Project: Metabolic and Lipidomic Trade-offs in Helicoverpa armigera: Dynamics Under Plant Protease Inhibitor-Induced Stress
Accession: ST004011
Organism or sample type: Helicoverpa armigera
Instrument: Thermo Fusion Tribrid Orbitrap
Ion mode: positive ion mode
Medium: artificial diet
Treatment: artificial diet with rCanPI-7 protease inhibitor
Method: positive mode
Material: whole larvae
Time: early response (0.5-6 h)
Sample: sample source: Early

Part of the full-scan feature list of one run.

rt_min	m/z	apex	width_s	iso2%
5.14	378.332	4.3e4	24	-
5.17	372.345	1.1e6	15	3
5.17	614.337	2.4e5	13	-
5.17	348.285	1.3e5	15	-
5.17	394.326	1.1e5	18	-
5.17	516.296	9.0e4	20	-
5.17	698.432	5.3e4	20	-
5.17	370.365	4.1e4	15	-
5.17	524.388	4.1e4	24	-
5.20	526.284	1.1e5	18	-
5.20	562.323	8.6e4	15	-
5.20	524.344	7.1e4	16	-
5.20	682.325	6.4e4	15	-
5.20	594.272	5.7e4	13	-
5.20	662.259	4.2e4	16	-
5.20	524.349	4.1e4	15	-
5.23	526.373	5.0e5	16	-
5.23	356.350	3.6e5	15	-
5.23	617.341	3.1e5	11	-
5.23	504.303	1.7e5	16	-
5.23	337.271	7.8e4	16	-
5.23	615.483	7.0e4	155	-
5.23	576.328	6.6e4	20	-
5.23	747.561	5.4e4	163	-
5.23	563.262	5.0e4	15	-
5.23	623.423	4.6e4	11	-
5.26	454.386	4.9e5	18	4
5.26	386.360	1.1e5	16	-
5.26	800.331	5.0e4	24	-
5.26	624.443	4.5e4	13	-
5.29	531.270	4.8e5	27	7
5.29	553.252	1.5e5	18	-
5.29	669.355	4.9e4	13	-
5.29	357.313	4.5e4	13	-
5.32	584.470	1.6e5	131	-
5.32	374.360	1.5e5	25	-
5.32	428.313	5.1e4	13	-
5.35	541.363	5.6e5	13	6
5.35	411.301	2.3e5	13	-
5.35	676.451	1.9e5	29	10
5.35	790.584	8.4e4	167	-
5.38	452.391	1.3e5	35	-
5.38	579.319	8.6e4	15	-
5.38	416.371	7.3e4	18	-
5.38	377.226	6.1e4	15	-
5.38	472.433	5.4e4	15	-
5.41	335.253	2.0e5	22	-
5.41	540.443	1.7e5	115	-
5.41	472.396	1.5e5	18	-
5.41	746.558	1.2e5	156	-
5.41	508.336	8.2e4	36	-
5.44	658.506	1.8e5	145	9
5.44	340.355	7.7e4	16	-
5.47	419.274	4.1e5	13	-
5.47	376.316	2.9e5	20	-
5.47	702.532	1.5e5	160	-
5.47	435.248	8.8e4	7	-
5.47	414.318	5.0e4	15	-
5.47	804.600	4.9e4	127	-
5.50	496.417	1.5e5	90	-
5.50	408.366	7.3e4	18	-
5.50	643.289	7.2e4	9	-
5.50	485.357	6.0e4	11	-
5.50	703.471	4.9e4	31	-
5.50	394.290	4.4e4	9	-
5.50	391.339	4.1e4	42	-
5.53	442.386	3.0e5	18	-
5.53	455.310	2.5e5	13	-
5.53	470.345	5.9e4	15	-
5.53	427.354	4.5e4	15	-
5.53	398.433	4.1e4	18	-
5.53	325.271	4.1e4	16	-
5.56	354.334	3.1e5	22	-
5.56	621.307	2.3e5	15	-
5.56	336.324	1.9e5	18	-
5.56	638.333	7.4e4	11	-
5.56	622.464	7.2e4	51	-
5.56	505.203	7.1e4	18	-
5.56	450.355	6.8e4	13	-
5.56	740.482	4.9e4	16	-
5.56	399.256	4.3e4	16	-
5.59	683.539	8.0e5	11	10
5.59	415.234	2.3e5	26	-
5.59	483.221	2.0e5	18	-
5.59	745.509	1.9e5	13	-
5.59	369.238	1.5e5	18	-
5.59	450.389	1.1e5	11	-
5.59	848.560	1.0e5	60	-
5.59	551.208	1.0e5	18	-
5.59	686.570	6.7e4	13	-
5.59	348.308	4.6e4	18	-
5.59	698.516	4.5e4	37	-
5.59	473.192	4.5e4	20	-
5.59	978.622	4.1e4	31	-
5.62	331.282	4.4e5	16	-
5.62	284.868	5.5e4	80	-
5.65	709.554	4.0e5	15	10
5.65	771.525	7.6e4	11	-
5.68	379.279	1.1e6	29	4
5.68	457.469	2.9e5	16	-
